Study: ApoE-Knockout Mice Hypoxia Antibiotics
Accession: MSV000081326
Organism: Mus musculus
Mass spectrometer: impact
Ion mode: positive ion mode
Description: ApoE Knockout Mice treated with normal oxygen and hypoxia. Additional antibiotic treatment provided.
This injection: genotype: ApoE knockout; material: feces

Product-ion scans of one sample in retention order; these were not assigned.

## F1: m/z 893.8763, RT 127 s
319.2404   0.051
337.2523   0.246
338.2552   0.071
462.2661   1.000
463.2687   0.311
464.2677   0.097
480.2768   0.436
481.2801   0.108
498.2859   0.232
499.2904   0.085

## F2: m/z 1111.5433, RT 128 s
337.2520   0.131
462.2666   1.000
463.2697   0.303
464.2682   0.072
480.2772   0.746
481.2790   0.231
482.2766   0.066
498.2869   0.498
499.2902   0.143
516.2969   0.128

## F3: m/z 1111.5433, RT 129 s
337.2513   0.135
462.2670   1.000
463.2697   0.310
464.2670   0.075
480.2762   0.883
481.2792   0.229
498.2873   0.488
499.2891   0.137
516.2971   0.108
1031.5859   0.076

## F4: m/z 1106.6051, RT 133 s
343.1653   0.190
344.1687   0.052
462.2666   0.028
466.2338   0.050
467.2397   0.059
468.2504   0.025
591.3168   1.000
592.3199   0.481
593.3294   0.378
594.3345   0.096

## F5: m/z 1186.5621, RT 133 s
343.1642   0.092
344.1697   0.023
466.2339   0.030
467.2409   0.034
591.3160   1.000
592.3198   0.350
593.3292   0.272
594.3328   0.083

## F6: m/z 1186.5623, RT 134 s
343.1630   0.137
462.2666   0.067
464.2825   0.066
480.2751   0.060
498.2883   0.060
589.2924   0.054
591.3158   1.000
592.3206   0.345
593.3265   0.283
594.3331   0.060

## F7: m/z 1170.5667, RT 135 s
343.1663   0.102
462.2654   0.090
464.2851   0.034
467.2396   0.036
480.2731   0.066
498.2883   0.055
591.3159   1.000
592.3177   0.391
593.3273   0.246
594.3331   0.077

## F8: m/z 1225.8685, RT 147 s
337.2524   0.042
355.2638   0.679
356.2663   0.146
373.2742   1.000
374.2770   0.230
375.2784   0.030
391.2841   0.173
392.2868   0.039
409.2937   0.033
817.5804   0.062

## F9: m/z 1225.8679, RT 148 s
337.2529   0.044
355.2639   0.480
356.2668   0.108
373.2745   1.000
374.2772   0.226
375.2800   0.026
391.2840   0.121
392.2868   0.031
817.5809   0.031

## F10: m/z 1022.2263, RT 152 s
159.1174   0.028
337.2529   0.074
355.2638   0.614
356.2668   0.149
373.2744   1.000
374.2770   0.250
375.2791   0.029
391.2845   0.649
392.2875   0.161
817.5793   0.040

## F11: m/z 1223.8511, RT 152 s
337.2523   0.059
355.2637   0.520
356.2672   0.134
371.2585   0.055
373.2742   1.000
374.2773   0.236
391.2845   0.815
392.2874   0.199
407.2788   0.067
817.5787   0.095

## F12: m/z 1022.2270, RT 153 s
159.1173   0.039
337.2527   0.091
355.2635   0.660
356.2667   0.170
373.2740   1.000
374.2771   0.240
375.2792   0.040
391.2844   0.644
392.2875   0.157
817.5781   0.041

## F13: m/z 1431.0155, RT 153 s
337.2525   0.089
355.2626   0.549
356.2654   0.109
373.2736   1.000
374.2771   0.241
391.2837   0.957
392.2862   0.317
407.2814   0.105
817.5797   0.169
818.5827   0.110

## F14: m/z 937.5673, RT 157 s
355.2625   0.288
356.2672   0.059
373.2738   0.979
374.2754   0.224
395.2929   0.213
396.2957   0.068
397.3073   0.088
413.3040   1.000
414.3079   0.316
415.3173   0.129

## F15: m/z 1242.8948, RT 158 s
355.2635   0.087
373.2751   1.000
374.2778   0.206
375.2798   0.026
391.2847   0.077
426.3214   0.274
427.3243   0.066
799.5695   0.035
817.5809   0.183
818.5840   0.103

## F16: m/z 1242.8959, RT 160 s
355.2622   0.218
356.2668   0.076
373.2736   1.000
374.2782   0.259
391.2844   0.136
426.3210   0.526
427.3234   0.141
431.2763   0.222
817.5788   0.269
818.5848   0.125

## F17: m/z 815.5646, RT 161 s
245.1535   0.040
247.1691   0.062
337.2527   0.058
353.2473   0.049
355.2631   0.773
356.2666   0.204
371.2571   0.067
373.2736   1.000
374.2762   0.231
389.2682   0.106

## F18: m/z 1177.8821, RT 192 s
339.2689   0.046
357.2408   0.026
357.2804   1.000
358.2829   0.262
359.2853   0.030
375.2899   0.179
376.2932   0.040
767.5804   0.021
785.5919   0.133
786.5943   0.065

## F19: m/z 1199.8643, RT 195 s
413.2663   0.326
414.2703   0.066
415.2818   1.000
416.2852   0.280
417.2879   0.040
433.2917   0.256
434.2944   0.077
807.5727   0.136
808.5751   0.076
809.5768   0.026

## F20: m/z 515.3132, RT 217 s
104.1069   0.411
146.9821   0.281
184.0729   0.045
216.9790   0.039
313.2740   0.256
314.2782   0.029
415.2216   0.030
459.2478   1.000
460.2523   0.112
478.3270   0.049

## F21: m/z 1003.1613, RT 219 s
104.1072   0.432
184.0748   0.428
459.2473   0.294
496.3380   1.000
497.3410   0.196
518.3211   0.685
519.3260   0.252
520.3296   0.072
991.6710   0.125
992.6649   0.089

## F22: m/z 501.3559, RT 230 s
104.1086   0.121
184.0742   0.128
187.1110   0.084
278.1747   0.090
291.2027   0.084
384.2361   0.095
443.2540   0.289
445.2619   0.122
499.3393   0.110
501.3542   1.000

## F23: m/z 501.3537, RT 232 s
93.0710   0.067
165.0702   0.067
184.0744   0.140
185.0750   0.090
193.0855   0.065
227.1116   0.084
239.1418   0.067
483.3369   0.119
499.3481   0.106
501.3538   1.000

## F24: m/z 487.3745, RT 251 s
159.1175   0.050
165.1239   0.057
195.0995   0.048
197.1236   0.050
203.1045   0.059
248.1869   0.050
253.1938   0.060
451.2750   0.049
469.3617   0.081
487.3737   1.000

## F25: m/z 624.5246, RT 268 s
323.2558   0.462
324.2586   0.118
393.9705   0.041
413.9753   0.026
455.9888   0.035
475.9925   0.060
477.9885   0.063
540.0058   0.156
558.0162   0.047
622.0294   1.000

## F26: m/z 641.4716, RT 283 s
105.0711   0.126
155.1138   0.096
243.1463   0.101
245.1533   0.096
321.2398   0.277
343.2207   1.000
344.1926   0.106
344.2246   0.279
345.2316   0.116
366.1203   0.094

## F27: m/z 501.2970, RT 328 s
107.0978   0.048
135.1237   0.045
137.1217   0.048
148.1211   0.048
173.0575   0.043
177.0967   0.044
207.1745   0.045
259.1378   0.044
499.3413   0.047
501.2962   1.000

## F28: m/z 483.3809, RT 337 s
91.0553   0.026
110.0984   0.026
111.0784   0.027
165.0904   0.032
187.0650   0.026
202.1777   0.028
321.2781   0.141
322.2813   0.038
453.3662   0.026
483.3790   1.000

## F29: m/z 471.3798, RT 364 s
145.0952   0.052
167.0767   0.051
177.1339   0.071
221.1582   0.056
288.2032   0.059
313.2867   0.052
320.2082   0.054
469.3126   0.044
471.3787   1.000

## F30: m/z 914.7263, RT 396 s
147.9832   0.087
468.3583   0.769
469.3630   1.000
470.3649   0.277
493.3604   0.087
605.2404   0.087
780.5460   0.084
781.5392   0.082
811.6259   0.084
911.5314   0.087

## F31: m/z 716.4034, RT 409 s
115.0720   0.139
119.0856   1.000
120.0893   0.126
121.0916   0.158
135.1192   0.098
155.0223   0.126
184.0740   0.271
263.1148   0.232
303.1801   0.177
304.1863   0.096

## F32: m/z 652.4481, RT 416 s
178.1251   0.040
190.1198   0.048
218.1540   1.000
219.1593   0.150
254.2536   0.047
264.8482   0.037
435.3000   0.953
436.3066   0.317
437.3102   0.038
636.4025   0.037

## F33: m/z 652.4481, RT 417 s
164.9214   0.070
218.1553   1.000
219.1581   0.171
264.2717   0.067
264.8411   0.067
410.7377   0.053
435.3000   0.652
436.3016   0.272
437.3146   0.042
438.3101   0.055

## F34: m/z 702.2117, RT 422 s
167.0563   0.270
223.0633   0.432
225.0439   0.241
285.0117   0.376
299.0621   0.732
355.0696   1.000
356.0692   0.340
359.0288   0.495
373.0812   0.224
429.0874   0.210

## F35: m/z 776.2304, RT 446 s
167.0551   0.266
223.0646   0.370
225.0446   0.218
285.0124   0.472
299.0628   0.938
355.0699   1.000
356.0710   0.386
359.0262   0.440
371.1010   0.382
429.0868   0.253

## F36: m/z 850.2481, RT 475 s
223.0642   0.305
285.0080   0.444
299.0648   0.435
355.0712   1.000
356.0690   0.314
359.0261   0.406
371.1012   0.312
372.0977   0.292
373.0795   0.326
429.0859   0.342

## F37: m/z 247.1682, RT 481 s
83.0623   0.111
108.0668   0.111
121.0767   0.078
123.0881   0.080
124.0873   1.000
137.1013   0.083
148.0877   0.288
149.0960   0.076
165.1132   0.144
206.0876   0.090
